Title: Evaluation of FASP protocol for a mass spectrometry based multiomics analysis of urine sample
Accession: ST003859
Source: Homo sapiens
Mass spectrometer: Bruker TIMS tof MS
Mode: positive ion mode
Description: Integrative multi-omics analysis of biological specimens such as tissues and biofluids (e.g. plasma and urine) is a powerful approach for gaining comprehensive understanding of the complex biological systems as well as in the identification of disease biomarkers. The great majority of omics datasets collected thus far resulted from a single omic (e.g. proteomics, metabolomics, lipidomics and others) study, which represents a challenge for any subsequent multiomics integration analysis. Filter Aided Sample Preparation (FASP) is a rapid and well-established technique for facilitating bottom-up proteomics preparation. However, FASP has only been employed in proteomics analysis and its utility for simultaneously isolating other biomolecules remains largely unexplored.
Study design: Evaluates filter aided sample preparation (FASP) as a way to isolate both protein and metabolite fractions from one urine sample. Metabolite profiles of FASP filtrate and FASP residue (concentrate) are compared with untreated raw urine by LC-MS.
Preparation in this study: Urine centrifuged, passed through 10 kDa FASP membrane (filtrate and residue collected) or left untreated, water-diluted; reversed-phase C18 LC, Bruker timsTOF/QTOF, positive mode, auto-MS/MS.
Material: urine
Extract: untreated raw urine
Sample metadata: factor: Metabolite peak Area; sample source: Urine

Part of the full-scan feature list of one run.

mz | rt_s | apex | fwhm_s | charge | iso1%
324.246 | 626 | 2.7e3 | 5 | 1 | 26
629.381 | 626 | 2.2e3 | 5 | 1 | 42
626.345 | 627 | 6.7e3 | 5 | 1 | 40
253.191 | 627 | 2.6e3 | 10 | - | -
81.069 | 627 | 2.5e3 | 11 | - | -
251.197 | 627 | 1.8e3 | 4 | - | -
260.254 | 627 | 6.5e3 | 5 | 1 | 18
487.224 | 627 | 3.8e3 | 5 | 1 | 34
275.233 | 627 | 2.2e3 | 10 | 1 | 31
482.269 | 627 | 1.9e3 | 10 | 1 | 30
271.202 | 629 | 4.6e3 | 11 | - | -
355.204 | 629 | 2.3e3 | 9 | - | -
431.236 | 629 | 1.8e3 | 9 | - | -
413.174 | 630 | 2.4e3 | 5 | 1 | 28
343.194 | 630 | 3.3e3 | 7 | - | -
459.267 | 630 | 2.9e3 | 5 | - | -
258.276 | 630 | 2.3e3 | 5 | 1 | 28
323.179 | 631 | 2.2e3 | 11 | - | -
573.330 | 631 | 9.6e3 | 10 | 1 | 44
477.278 | 631 | 7.6e3 | 10 | - | -
433.252 | 631 | 4.5e3 | 10 | 1 | 33
283.238 | 631 | 3.4e3 | 10 | - | -
319.185 | 631 | 2.4e3 | 5 | - | -
451.263 | 632 | 4.8e3 | 10 | 1 | 35
430.289 | 632 | 2.0e3 | 10 | 1 | 42
466.310 | 632 | 1.7e3 | 8 | - | -
253.138 | 633 | 5.4e3 | 6 | - | -
369.147 | 634 | 3.5e3 | 5 | 1 | 21
267.119 | 634 | 2.4e3 | 13 | 1 | 31
299.106 | 634 | 2.2e3 | 9 | - | -
416.199 | 634 | 1.7e3 | 5 | 1 | 39
485.229 | 635 | 1.8e3 | 10 | - | -
368.184 | 636 | 8.6e3 | 5 | 1 | 23
368.274 | 636 | 3.7e3 | 5 | 1 | 30
386.194 | 636 | 7.2e3 | 6 | 1 | 29
272.254 | 636 | 5.0e3 | 6 | - | -
288.286 | 636 | 3.9e3 | 5 | - | -
224.125 | 636 | 3.9e3 | 3 | - | -
344.184 | 636 | 2.7e3 | 10 | - | -
213.020 | 638 | 5.0e3 | 10 | - | -
238.177 | 638 | 3.3e3 | 10 | - | -
485.261 | 638 | 2.1e3 | 6 | 1 | 30
436.188 | 638 | 1.8e3 | 9 | - | -
476.185 | 638 | 4.5e3 | 5 | 1 | 29
466.191 | 638 | 2.5e3 | 7 | - | -
376.207 | 638 | 2.4e3 | 9 | 1 | 32
169.987 | 638 | 2.0e3 | 8 | - | -
213.145 | 639 | 1.8e3 | 4 | - | -
557.318 | 639 | 5.3e3 | 5 | 1 | 37
405.257 | 639 | 4.5e3 | 8 | 1 | 27
165.976 | 639 | 2.7e3 | 9 | - | -
441.204 | 641 | 3.7e3 | 11 | - | -
344.274 | 641 | 3.1e3 | 5 | 1 | 25
505.195 | 641 | 1.8e3 | 4 | - | -
299.192 | 642 | 3.6e3 | 4 | 1 | 16
230.245 | 642 | 3.2e3 | 7 | 1 | 17
414.206 | 642 | 6.7e3 | 10 | 1 | 30
321.174 | 642 | 2.7e3 | 10 | - | -
506.229 | 643 | 1.9e3 | 4 | 1 | 32
195.009 | 643 | 2.0e3 | 3 | - | -
955.489 | 644 | 7.3e3 | 4 | 1 | 43
215.176 | 644 | 6.8e3 | 10 | - | -
292.231 | 644 | 5.0e3 | 11 | - | -
214.013 | 644 | 4.6e3 | 10 | 1 | 19
758.481 | 644 | 3.7e3 | 3 | - | -
993.538 | 644 | 2.2e3 | 3 | - | -
135.012 | 644 | 2.1e3 | 9 | - | -
468.149 | 645 | 9.7e3 | 11 | 1 | 18
735.385 | 645 | 3.7e3 | 11 | 1 | 57
933.396 | 645 | 5.6e3 | 7 | 1 | 48
445.164 | 645 | 4.4e3 | 6 | 1 | 25
505.211 | 645 | 2.0e3 | 4 | - | -
369.147 | 646 | 4.2e3 | 6 | 1 | 32
153.052 | 646 | 2.5e3 | 7 | - | -
332.275 | 646 | 2.3e3 | 6 | 1 | 28
483.119 | 646 | 2.1e3 | 7 | 1 | 27
291.116 | 646 | 1.9e3 | 11 | - | -
462.190 | 646 | 4.2e3 | 12 | 1 | 32
911.303 | 647 | 2.2e3 | 5 | 1 | 62
268.260 | 647 | 4.2e3 | 9 | 1 | 20
221.071 | 647 | 2.5e3 | 11 | - | -
223.129 | 648 | 1.9e3 | 7 | - | -
467.257 | 650 | 8.8e3 | 10 | 1 | 30
523.281 | 650 | 2.1e3 | 10 | 1 | 38
757.478 | 650 | 7.9e3 | 5 | 1 | 61
199.145 | 650 | 3.4e3 | 6 | 1 | 23
311.142 | 650 | 2.5e3 | 12 | - | -
505.212 | 650 | 2.3e3 | 5 | - | -
413.172 | 651 | 4.9e3 | 12 | - | -
450.250 | 651 | 4.4e3 | 7 | 1 | 26
915.497 | 651 | 1.9e3 | 4 | 1 | 68
145.099 | 651 | 2.1e3 | 9 | - | -
451.187 | 651 | 1.8e3 | 6 | 1 | 23
740.471 | 652 | 5.7e3 | 5 | - | -
581.448 | 652 | 1.7e3 | 5 | 1 | 59
897.486 | 652 | 6.9e3 | 5 | 1 | 60
509.278 | 652 | 2.3e3 | 6 | 1 | 33
835.397 | 652 | 1.9e3 | 6 | 1 | 66
341.243 | 655 | 1.8e3 | 9 | - | -
313.208 | 656 | 3.9e3 | 10 | 1 | 25
393.147 | 656 | 2.0e3 | 12 | 1 | 27
335.189 | 656 | 2.5e3 | 8 | - | -
215.161 | 656 | 2.1e3 | 5 | - | -
722.864 | 658 | 1.9e3 | 3 | 2 | 44
993.539 | 659 | 5.6e3 | 4 | 1 | 68
950.534 | 659 | 4.8e3 | 3 | 1 | 48
757.477 | 659 | 3.4e3 | 3 | - | -
427.154 | 659 | 9.7e3 | 6 | 1 | 26
409.143 | 659 | 8.0e3 | 7 | 1 | 25
269.186 | 659 | 2.7e3 | 12 | 1 | 26
511.282 | 661 | 1.7e3 | 4 | - | -
324.116 | 662 | 1.7e3 | 16 | - | -
317.243 | 667 | 7.0e3 | 11 | 1 | 31
533.264 | 667 | 6.4e3 | 5 | 1 | 31
475.262 | 667 | 4.0e3 | 4 | - | -
335.253 | 667 | 2.2e3 | 4 | - | -
571.314 | 668 | 4.1e3 | 4 | 1 | 33
281.223 | 668 | 2.3e3 | 7 | - | -
297.181 | 668 | 2.1e3 | 8 | 1 | 28
510.262 | 671 | 2.1e3 | 11 | 1 | 35
299.196 | 672 | 3.2e3 | 12 | - | -
325.157 | 672 | 2.8e3 | 9 | - | -
515.218 | 672 | 2.6e3 | 5 | 1 | 37
331.110 | 672 | 2.3e3 | 9 | 1 | 28
315.248 | 672 | 2.1e3 | 4 | - | -
437.208 | 673 | 3.5e3 | 11 | 1 | 24
203.177 | 673 | 2.2e3 | 11 | 1 | 21
279.228 | 673 | 2.2e3 | 11 | 1 | 23
433.308 | 674 | 4.0e3 | 9 | - | -
285.254 | 675 | 8.1e3 | 11 | - | -
519.286 | 675 | 2.8e3 | 11 | - | -
257.223 | 675 | 1.8e3 | 12 | - | -
297.181 | 676 | 1.8e3 | 5 | - | -
443.219 | 676 | 2.4e3 | 5 | 1 | 30
472.296 | 679 | 3.6e3 | 10 | 1 | 29
513.260 | 679 | 3.5e3 | 5 | - | -
473.268 | 680 | 1.8e3 | 5 | - | -
286.257 | 681 | 2.3e3 | 10 | - | -
430.289 | 681 | 2.5e3 | 5 | - | -
336.246 | 684 | 2.7e3 | 8 | 1 | 32
324.116 | 686 | 1.9e3 | 14 | 1 | 26
917.572 | 687 | 2.1e3 | 3 | 1 | 72
355.258 | 687 | 1.9e3 | 5 | - | -
251.177 | 687 | 2.2e3 | 15 | - | -
228.192 | 689 | 1.7e3 | 10 | - | -
517.234 | 690 | 3.4e3 | 5 | 1 | 41
273.217 | 690 | 2.2e3 | 5 | 1 | 25
301.212 | 690 | 1.8e3 | 4 | 1 | 28
555.283 | 691 | 2.1e3 | 6 | 1 | 35
513.259 | 693 | 2.0e3 | 10 | - | -
302.264 | 698 | 3.7e3 | 9 | - | -
397.216 | 699 | 2.4e3 | 7 | - | -
203.176 | 700 | 6.9e3 | 12 | 1 | 22
489.239 | 702 | 2.5e3 | 12 | - | -
223.060 | 703 | 2.4e3 | 10 | - | -
412.315 | 706 | 2.5e3 | 6 | 1 | 40
249.181 | 706 | 1.8e3 | 10 | - | -
438.211 | 706 | 2.9e3 | 5 | 1 | 22
269.186 | 706 | 1.7e3 | 12 | - | -
432.253 | 707 | 2.0e3 | 6 | - | -
273.217 | 709 | 3.1e3 | 5 | - | -
255.207 | 709 | 2.3e3 | 13 | - | -
419.198 | 710 | 2.1e3 | 9 | 1 | 23
374.358 | 710 | 1.9e3 | 6 | 1 | 36
297.163 | 721 | 2.5e3 | 11 | - | -
237.145 | 731 | 1.9e3 | 10 | 1 | 23
387.175 | 732 | 6.7e3 | 10 | - | -
426.134 | 733 | 3.7e3 | 10 | - | -
430.289 | 733 | 1.7e3 | 14 | 1 | 47
262.174 | 735 | 1.9e3 | 11 | - | -
388.178 | 737 | 1.8e3 | 9 | - | -
463.226 | 737 | 4.8e3 | 5 | 1 | 28
795.324 | 737 | 2.1e3 | 5 | 1 | 59
531.213 | 737 | 1.9e3 | 6 | - | -
597.356 | 740 | 3.2e3 | 10 | 1 | 43
334.231 | 741 | 2.2e3 | 11 | 1 | 28
299.158 | 742 | 1.8e3 | 4 | 1 | 31
277.175 | 747 | 3.6e3 | 10 | - | -
463.227 | 748 | 3.8e3 | 4 | - | -
317.168 | 749 | 2.7e3 | 10 | - | -
531.213 | 749 | 2.3e3 | 5 | 1 | 33
161.094 | 749 | 2.1e3 | 10 | - | -
299.157 | 749 | 1.9e3 | 9 | - | -
291.116 | 750 | 4.2e3 | 11 | - | -
172.167 | 750 | 2.1e3 | 8 | - | -
297.163 | 752 | 2.0e3 | 9 | - | -
217.102 | 753 | 1.8e3 | 14 | - | -
210.118 | 754 | 2.3e3 | 10 | - | -
251.124 | 755 | 7.3e3 | 10 | - | -
338.262 | 755 | 2.6e3 | 10 | - | -
332.327 | 757 | 3.3e3 | 5 | 1 | 34
245.075 | 757 | 2.9e3 | 10 | - | -
368.111 | 758 | 1.9e3 | 25 | - | -
270.312 | 758 | 1.8e3 | 9 | 1 | 28
299.122 | 760 | 1.7e3 | 9 | - | -
421.214 | 765 | 1.9e3 | 11 | 1 | 21
435.193 | 769 | 1.9e3 | 5 | - | -
187.109 | 772 | 2.4e3 | 10 | - | -
227.101 | 777 | 4.6e3 | 12 | - | -
435.193 | 778 | 5.1e3 | 7 | 1 | 35
